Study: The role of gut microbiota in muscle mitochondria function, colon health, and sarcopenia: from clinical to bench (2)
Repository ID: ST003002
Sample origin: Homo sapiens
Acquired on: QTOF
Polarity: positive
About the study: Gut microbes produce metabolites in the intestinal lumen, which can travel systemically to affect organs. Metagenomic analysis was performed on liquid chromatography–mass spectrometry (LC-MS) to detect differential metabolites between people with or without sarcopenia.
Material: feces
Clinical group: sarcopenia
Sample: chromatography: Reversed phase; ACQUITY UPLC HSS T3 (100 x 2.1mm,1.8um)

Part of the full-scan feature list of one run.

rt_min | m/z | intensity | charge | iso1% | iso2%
0.22 | 130.2 | 4.2e2 | - | - | -
0.29 | 694.1 | 3.0e2 | - | - | -
0.41 | 130.2 | 3.6e2 | - | - | -
0.47 | 960.0 | 3.1e2 | - | - | -
0.52 | 159.0 | 3.1e2 | - | - | -
0.67 | 130.1 | 1.6e3 | - | - | -
0.68 | 212.8 | 1.2e3 | - | - | -
0.68 | 377.9 | 7.0e2 | - | - | -
0.68 | 365.9 | 6.9e2 | - | - | -
0.68 | 292.9 | 4.2e2 | - | - | -
0.69 | 227.1 | 1.6e3 | - | - | -
0.69 | 237.9 | 1.5e3 | - | - | -
0.69 | 398.9 | 1.2e3 | - | - | -
0.69 | 378.9 | 9.5e2 | - | - | -
0.69 | 474.9 | 7.6e2 | - | - | -
0.69 | 220.9 | 7.1e2 | - | - | -
0.69 | 403.0 | 6.7e2 | - | - | -
0.69 | 325.1 | 6.4e2 | - | - | -
0.69 | 308.9 | 5.7e2 | - | - | -
0.69 | 321.0 | 5.3e2 | - | - | -
0.69 | 578.9 | 4.9e2 | - | - | -
0.69 | 556.9 | 4.9e2 | - | - | -
0.70 | 432.9 | 1.1e3 | - | - | -
0.70 | 419.0 | 8.5e2 | - | - | -
0.70 | 335.9 | 6.7e2 | - | - | -
0.70 | 572.9 | 6.2e2 | - | - | -
0.70 | 596.9 | 5.9e2 | - | - | -
0.70 | 433.8 | 5.6e2 | - | - | -
0.70 | 710.8 | 5.4e2 | - | - | -
0.70 | 498.9 | 5.1e2 | - | - | -
0.70 | 168.0 | 4.0e2 | - | - | -
0.71 | 708.8 | 1.1e3 | - | - | -
0.71 | 724.8 | 7.5e2 | - | - | -
0.71 | 692.9 | 6.9e2 | - | - | -
0.71 | 696.9 | 4.1e2 | - | - | -
0.71 | 726.8 | 3.6e2 | - | - | -
0.72 | 336.9 | 6.3e2 | - | - | -
0.72 | 319.0 | 3.6e2 | - | - | -
0.73 | 309.1 | 1.3e3 | - | - | -
0.73 | 407.0 | 1.0e3 | - | - | -
0.73 | 152.0 | 7.4e2 | - | - | -
0.73 | 84.9 | 2.9e2 | - | - | -
0.74 | 359.9 | 6.6e2 | - | - | -
0.74 | 292.0 | 4.5e2 | - | - | -
0.75 | 261.9 | 1.5e3 | - | - | -
0.75 | 224.0 | 9.2e2 | - | - | -
0.76 | 252.0 | 1.1e3 | - | - | -
0.76 | 198.0 | 8.6e2 | - | - | -
0.76 | 196.0 | 4.1e2 | - | - | -
0.78 | 194.0 | 1.0e3 | - | - | -
0.79 | 207.2 | 1.5e3 | - | - | -
0.79 | 528.8 | 1.3e3 | - | - | -
0.79 | 205.1 | 8.5e2 | - | - | -
0.79 | 512.9 | 7.5e2 | - | - | -
0.79 | 430.9 | 5.6e2 | - | - | -
0.79 | 318.9 | 3.4e2 | - | - | -
0.80 | 235.2 | 1.2e3 | - | - | -
0.80 | 268.2 | 1.1e3 | - | - | -
0.80 | 141.0 | 6.3e2 | - | - | -
0.81 | 265.2 | 1.2e3 | - | - | -
0.81 | 170.1 | 7.5e2 | - | - | -
0.82 | 260.1 | 1.4e3 | - | - | -
0.82 | 201.2 | 1.3e3 | - | - | -
0.82 | 198.1 | 9.8e2 | - | - | -
0.82 | 224.0 | 9.7e2 | - | - | -
0.82 | 184.1 | 7.7e2 | - | - | -
0.82 | 107.1 | 6.9e2 | - | - | -
0.82 | 187.1 | 5.1e2 | - | - | -
0.82 | 123.1 | 3.8e2 | - | - | -
0.82 | 134.1 | 3.5e2 | - | - | -
0.82 | 319.3 | 1.2e3 | - | - | -
0.82 | 114.1 | 8.2e2 | - | - | -
0.82 | 135.1 | 7.7e2 | - | - | -
0.82 | 188.1 | 4.8e2 | - | - | -
0.83 | 130.1 | 1.4e3 | - | - | -
0.83 | 155.1 | 1.3e3 | - | - | -
0.83 | 78.0 | 1.2e3 | - | - | -
0.83 | 141.1 | 1.1e3 | - | - | -
0.83 | 302.2 | 9.1e2 | - | - | -
0.83 | 205.1 | 7.3e2 | - | - | -
0.83 | 110.1 | 6.6e2 | - | - | -
0.83 | 363.1 | 6.6e2 | - | - | -
0.83 | 83.0 | 6.1e2 | - | - | -
0.83 | 157.1 | 5.7e2 | - | - | -
0.83 | 100.0 | 5.0e2 | - | - | -
0.84 | 372.2 | 1.7e3 | - | - | -
0.84 | 84.0 | 1.3e3 | - | - | -
0.84 | 322.2 | 1.0e3 | - | - | -
0.84 | 128.1 | 6.4e2 | - | - | -
0.84 | 189.1 | 5.9e2 | - | - | -
0.84 | 124.0 | 4.3e2 | - | - | -
0.85 | 142.1 | 1.5e3 | - | - | -
0.85 | 388.3 | 1.2e3 | - | - | -
0.85 | 242.1 | 9.7e2 | - | - | -
0.85 | 166.1 | 6.5e2 | - | - | -
0.85 | 227.1 | 5.4e2 | - | - | -
0.85 | 158.1 | 5.1e2 | - | - | -
0.86 | 204.1 | 9.2e2 | - | - | -
0.86 | 439.1 | 5.7e2 | - | - | -
0.87 | 283.2 | 6.6e2 | - | - | -
0.87 | 190.1 | 3.0e2 | - | - | -
0.87 | 251.1 | 5.2e2 | - | - | -
0.88 | 203.1 | 1.8e3 | - | - | -
0.88 | 160.0 | 1.3e3 | - | - | -
0.88 | 82.5 | 1.3e3 | - | - | -
0.88 | 200.1 | 6.8e2 | - | - | -
0.88 | 381.0 | 5.8e2 | - | - | -
0.88 | 90.5 | 5.8e2 | - | - | -
0.88 | 243.1 | 5.6e2 | - | - | -
0.88 | 103.1 | 5.2e2 | - | - | -
0.89 | 112.1 | 1.6e3 | - | - | -
0.89 | 121.5 | 1.2e3 | - | - | -
0.89 | 117.0 | 1.0e3 | - | - | -
0.89 | 333.0 | 8.5e2 | - | - | -
0.89 | 335.0 | 8.4e2 | - | - | -
0.89 | 397.0 | 8.3e2 | - | - | -
0.89 | 163.0 | 8.3e2 | - | - | -
0.89 | 200.2 | 7.5e2 | - | - | -
0.89 | 319.0 | 7.3e2 | - | - | -
0.89 | 119.1 | 6.6e2 | - | - | -
0.89 | 413.0 | 6.4e2 | - | - | -
0.89 | 89.1 | 4.5e2 | - | - | -
0.89 | 122.5 | 4.3e2 | - | - | -
0.90 | 158.2 | 1.7e3 | - | - | -
0.90 | 130.0 | 9.0e2 | - | - | -
0.90 | 91.0 | 8.8e2 | - | - | -
0.90 | 129.5 | 6.8e2 | - | - | -
0.90 | 171.1 | 5.8e2 | - | - | -
0.90 | 279.0 | 3.8e2 | - | - | -
0.91 | 94.1 | 6.5e2 | - | - | -
0.92 | 147.2 | 1.5e3 | - | - | -
0.92 | 116.1 | 1.2e3 | - | - | -
0.92 | 287.2 | 9.7e2 | - | - | -
0.92 | 181.1 | 5.6e2 | - | - | -
0.92 | 185.2 | 5.1e2 | - | - | -
0.92 | 200.2 | 2.8e2 | - | - | -
0.92 | 137.1 | 7.9e2 | - | - | -
0.92 | 98.5 | 6.6e2 | - | - | -
0.92 | 122.0 | 5.7e2 | - | - | -
0.92 | 392.2 | 4.9e2 | - | - | -
0.93 | 99.0 | 9.6e2 | - | - | -
0.93 | 246.2 | 7.6e2 | - | - | -
0.93 | 255.2 | 3.8e2 | - | - | -
0.93 | 83.5 | 3.0e2 | - | - | -
0.94 | 213.1 | 1.7e3 | - | - | -
0.94 | 169.1 | 1.4e3 | - | - | -
0.94 | 124.1 | 1.4e3 | - | - | -
0.94 | 102.1 | 1.0e3 | - | - | -
0.94 | 195.0 | 8.8e2 | - | - | -
0.94 | 219.1 | 4.5e2 | - | - | -
0.94 | 236.2 | 4.4e2 | - | - | -
0.94 | 307.0 | 4.0e2 | - | - | -
0.94 | 74.5 | 3.4e2 | - | - | -
0.94 | 118.1 | 2.9e2 | - | - | -
0.95 | 152.1 | 1.5e3 | - | - | -
0.95 | 132.1 | 1.4e3 | - | - | -
0.95 | 94.1 | 1.3e3 | - | - | -
0.95 | 182.1 | 9.1e2 | - | - | -
0.95 | 159.2 | 8.8e2 | - | - | -
0.95 | 136.1 | 5.5e2 | - | - | -
0.95 | 189.1 | 5.1e2 | - | - | -
0.95 | 134.1 | 5.0e2 | - | - | -
0.95 | 123.1 | 4.5e2 | - | - | -
0.95 | 352.0 | 4.3e2 | - | - | -
0.95 | 368.0 | 3.3e2 | - | - | -
0.96 | 98.1 | 1.6e3 | - | - | -
0.96 | 176.1 | 1.3e3 | - | - | -
0.96 | 100.1 | 1.0e3 | - | - | -
0.96 | 73.1 | 8.1e2 | - | - | -
0.96 | 51.5 | 6.5e2 | - | - | -
0.96 | 126.1 | 5.9e2 | - | - | -
0.96 | 91.0 | 5.7e2 | - | - | -
0.96 | 135.0 | 4.5e2 | - | - | -
0.96 | 195.2 | 4.3e2 | - | - | -
0.96 | 215.1 | 4.0e2 | - | - | -
0.96 | 197.0 | 3.7e2 | - | - | -
0.96 | 309.0 | 3.5e2 | - | - | -
0.96 | 74.1 | 3.2e2 | - | - | -
0.97 | 114.1 | 1.1e3 | - | - | -
0.97 | 131.1 | 9.6e2 | - | - | -
0.97 | 216.2 | 8.2e2 | - | - | -
0.97 | 227.1 | 7.0e2 | - | - | -
0.97 | 123.1 | 6.9e2 | - | - | -
0.97 | 183.1 | 5.7e2 | - | - | -
0.97 | 137.5 | 4.2e2 | - | - | -
0.97 | 330.0 | 1.3e3 | - | - | -
0.97 | 210.0 | 1.1e3 | - | - | -
0.97 | 203.2 | 9.6e2 | - | - | -
0.97 | 66.0 | 7.5e2 | - | - | -
0.97 | 271.0 | 7.1e2 | - | - | -
0.97 | 254.0 | 3.4e2 | - | - | -
0.98 | 106.0 | 1.5e3 | - | - | -
0.98 | 145.0 | 1.4e3 | - | - | -
0.98 | 61.0 | 1.1e3 | - | - | -
0.98 | 153.1 | 6.5e2 | - | - | -
0.98 | 108.1 | 6.3e2 | - | - | -
0.98 | 83.0 | 6.1e2 | - | - | -
0.98 | 62.0 | 4.0e2 | - | - | -
0.98 | 63.0 | 3.0e2 | - | - | -
0.99 | 138.1 | 3.6e2 | - | - | -
